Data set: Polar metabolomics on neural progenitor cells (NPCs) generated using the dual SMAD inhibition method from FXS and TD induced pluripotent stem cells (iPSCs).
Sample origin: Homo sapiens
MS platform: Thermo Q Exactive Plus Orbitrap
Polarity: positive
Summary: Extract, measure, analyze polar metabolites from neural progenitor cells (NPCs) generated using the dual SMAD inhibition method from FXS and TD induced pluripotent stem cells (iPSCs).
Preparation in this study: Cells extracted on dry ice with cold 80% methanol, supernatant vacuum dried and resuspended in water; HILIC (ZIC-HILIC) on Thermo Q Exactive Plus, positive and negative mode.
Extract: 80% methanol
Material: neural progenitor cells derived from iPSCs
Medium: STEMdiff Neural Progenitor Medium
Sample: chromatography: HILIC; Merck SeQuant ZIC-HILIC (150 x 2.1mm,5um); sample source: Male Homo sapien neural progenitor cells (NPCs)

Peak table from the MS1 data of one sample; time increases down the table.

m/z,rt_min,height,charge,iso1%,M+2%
137.082,0.77,3.0e5,-,-,-
197.165,0.77,2.9e5,-,-,-
150.103,0.77,2.3e5,-,-,-
166.098,0.77,2.0e5,-,-,-
191.093,0.77,1.4e5,-,-,-
135.067,0.77,1.4e5,-,-,-
96.056,0.77,1.4e5,-,-,-
153.077,0.77,1.3e5,-,-,-
161.082,0.77,1.1e5,-,-,-
160.901,0.77,8.0e4,-,-,-
165.113,0.77,7.6e4,-,-,-
203.121,0.77,7.3e4,-,-,-
135.092,0.77,7.2e4,-,-,-
337.146,0.77,6.6e4,-,-,-
171.157,0.77,6.4e4,-,-,-
245.136,0.77,6.2e4,-,-,-
236.164,0.77,6.2e4,-,-,-
155.093,0.77,6.2e4,-,-,-
178.086,0.77,6.1e4,-,-,-
84.064,0.77,6.0e4,-,-,-
215.175,0.77,5.7e4,-,-,-
256.170,0.77,5.7e4,-,-,-
96.081,0.77,5.7e4,-,-,-
160.087,0.77,5.6e4,-,-,-
115.050,0.77,5.5e4,-,-,-
146.071,0.77,5.0e4,-,-,-
131.156,0.77,4.7e4,-,-,-
262.144,0.77,4.6e4,-,-,-
195.138,0.77,4.0e4,-,-,-
130.164,0.79,8.0e4,-,-,-
214.159,0.79,7.5e4,-,-,-
119.061,0.79,5.6e4,-,-,-
130.164,0.79,5.2e4,-,-,-
176.107,0.79,5.0e4,-,-,-
214.216,0.82,3.8e4,-,-,-
176.020,0.84,7.1e4,-,-,-
141.085,0.84,4.9e4,-,-,-
116.144,0.84,4.6e4,-,-,-
106.053,0.86,5.6e4,-,-,-
186.113,0.86,4.2e4,-,-,-
278.202,0.89,5.1e4,-,-,-
244.933,0.93,4.4e4,-,-,-
105.034,0.93,3.9e4,-,-,-
81.070,0.93,3.6e4,-,-,-
183.186,0.96,5.2e4,-,-,-
352.182,0.96,4.9e4,-,-,-
112.112,0.96,4.1e4,-,-,-
190.126,0.96,3.9e4,-,-,-
228.123,0.98,4.4e4,-,-,-
123.075,1.01,4.3e4,-,-,-
209.154,1.01,4.3e4,-,-,-
416.373,1.01,4.2e4,-,-,-
124.052,1.01,3.7e4,-,-,-
203.107,1.03,4.8e4,-,-,-
168.123,1.03,4.5e4,-,-,-
176.020,1.03,4.2e4,-,-,-
179.070,1.03,3.8e4,-,-,-
103.131,1.03,3.7e4,-,-,-
171.157,1.05,4.9e4,-,-,-
438.379,1.05,4.8e4,-,-,-
284.961,1.05,4.6e4,-,-,-
115.095,1.05,4.3e4,-,-,-
199.108,1.05,4.2e4,-,-,-
272.222,1.05,3.9e4,-,-,-
164.071,1.05,3.7e4,-,-,-
168.069,1.08,3.4e5,-,-,-
161.071,1.08,6.1e4,-,-,-
388.393,1.08,5.4e4,-,-,-
111.044,1.08,4.8e4,-,-,-
252.159,1.08,4.1e4,-,-,-
123.081,1.10,4.9e4,-,-,-
419.315,1.10,4.6e4,-,-,-
218.154,1.13,4.6e4,-,-,-
264.196,1.15,5.4e4,-,-,-
107.071,1.20,5.7e4,-,-,-
197.129,1.20,4.8e4,-,-,-
93.041,1.20,4.8e4,-,-,-
261.110,1.20,4.2e4,-,-,-
195.113,1.20,4.0e4,-,-,-
190.126,1.20,3.6e4,-,-,-
139.061,1.22,5.2e4,-,-,-
208.170,1.22,4.0e4,-,-,-
103.131,1.22,3.9e4,-,-,-
206.154,1.25,6.9e4,-,-,-
214.159,1.25,6.6e4,-,-,-
229.202,1.25,6.3e4,-,-,-
211.144,1.25,4.8e4,-,-,-
187.004,1.27,4.9e4,-,-,-
179.070,1.27,4.6e4,-,-,-
212.106,1.27,4.0e4,-,-,-
118.069,1.29,4.4e4,-,-,-
419.316,1.29,4.3e4,-,-,-
171.157,1.32,4.9e4,-,-,-
105.034,1.32,4.6e4,-,-,-
214.108,1.32,4.5e4,-,-,-
201.160,1.32,4.4e4,-,-,-
252.159,1.32,3.5e4,-,-,-
205.108,1.34,8.7e4,-,-,-
232.076,1.34,7.5e4,-,-,-
377.229,1.34,6.2e4,-,-,-
162.066,1.34,6.2e4,-,-,-
229.235,1.34,5.9e4,-,-,-
113.060,1.34,5.8e4,-,-,-
305.303,1.34,5.6e4,-,-,-
192.088,1.34,5.5e4,-,-,-
115.050,1.34,5.3e4,-,-,-
216.124,1.34,5.0e4,-,-,-
206.104,1.34,4.6e4,-,-,-
194.154,1.37,5.7e4,-,-,-
550.628,1.39,7.4e4,-,-,-
168.946,1.39,5.3e4,-,-,-
264.196,1.39,5.1e4,-,-,-
209.154,1.41,5.5e4,-,-,-
277.128,1.41,4.6e4,-,-,-
144.077,1.44,5.2e4,-,-,-
523.601,1.44,4.8e4,-,-,-
135.044,1.44,3.9e4,-,-,-
236.028,1.46,8.2e4,-,-,-
171.157,1.46,6.6e4,-,-,-
130.123,1.46,5.2e4,-,-,-
199.108,1.46,5.0e4,-,-,-
143.040,1.46,5.0e4,-,-,-
277.105,1.46,5.0e4,-,-,-
408.272,1.46,4.9e4,-,-,-
116.062,1.46,4.6e4,-,-,-
180.077,1.46,4.6e4,-,-,-
213.185,1.46,4.0e4,-,-,-
177.106,1.49,8.9e4,-,-,-
189.114,1.49,8.7e4,-,-,-
160.901,1.49,7.2e4,-,-,-
96.064,1.49,7.1e4,-,-,-
160.087,1.49,6.6e4,-,-,-
150.027,1.49,6.0e4,-,-,-
234.918,1.49,5.8e4,-,-,-
322.910,1.49,4.4e4,-,-,-
154.123,1.49,4.0e4,-,-,-
183.194,1.51,6.0e4,-,-,-
105.070,1.51,5.2e4,-,-,-
211.097,1.58,5.7e4,-,-,-
353.207,1.58,5.6e4,-,-,-
112.112,1.58,4.8e4,-,-,-
102.111,1.58,4.3e4,-,-,-
392.287,1.58,4.2e4,-,-,-
148.097,1.60,5.2e4,-,-,-
201.123,1.60,5.1e4,-,-,-
129.055,1.60,4.2e4,-,-,-
153.091,1.60,4.1e4,-,-,-
228.123,1.60,3.8e4,-,-,-
173.115,1.63,5.6e4,-,-,-
78.956,1.63,5.0e4,-,-,-
218.154,1.63,4.5e4,-,-,-
140.107,1.63,4.1e4,-,-,-
197.154,1.63,3.6e4,-,-,-
267.159,1.65,5.5e4,-,-,-
140.071,1.65,4.7e4,-,-,-
147.092,1.68,6.4e4,-,-,-
216.124,1.68,5.8e4,-,-,-
220.119,1.68,5.6e4,-,-,-
208.170,1.68,3.9e4,-,-,-
182.190,1.75,5.6e5,-,-,-
175.098,1.75,3.4e5,-,-,-
217.104,1.75,2.8e5,-,-,-
129.139,1.75,2.7e5,-,-,-
157.079,1.75,2.5e5,-,-,-
179.093,1.75,1.9e5,-,-,-
126.103,1.75,1.8e5,-,-,-
185.128,1.75,1.8e5,-,-,-
143.118,1.75,1.7e5,-,-,-
337.146,1.75,1.1e5,-,-,-
229.170,1.75,8.5e4,-,-,-
176.082,1.75,8.5e4,-,-,-
261.110,1.75,8.4e4,-,-,-
351.162,1.75,8.4e4,-,-,-
180.113,1.75,8.0e4,-,-,-
170.137,1.75,7.5e4,-,-,-
127.062,1.75,7.0e4,-,-,-
183.186,1.75,6.8e4,-,-,-
203.121,1.75,6.6e4,-,-,-
116.144,1.75,6.4e4,-,-,-
96.064,1.75,6.1e4,-,-,-
204.124,1.75,5.9e4,-,-,-
243.099,1.75,5.8e4,-,-,-
171.142,1.75,5.6e4,-,-,-
163.087,1.75,5.4e4,-,-,-
211.133,1.75,5.0e4,-,-,-
168.138,1.75,4.6e4,-,-,-
169.122,1.75,4.1e4,-,-,-
250.051,1.77,3.0e5,-,-,-
251.089,1.77,7.0e4,-,-,-
797.530,1.80,2.2e5,-,-,-
754.499,1.80,1.1e5,-,-,-
755.168,1.80,9.8e4,-,-,-
214.099,1.80,7.2e4,-,-,-
194.154,1.80,6.0e4,-,-,-
222.116,1.82,5.7e5,-,-,-
337.273,1.82,4.5e5,-,-,-
365.305,1.82,3.7e5,-,-,-
311.258,1.82,3.2e5,-,-,-
775.548,1.82,2.1e5,1,67,-
363.289,1.82,1.8e5,-,-,-
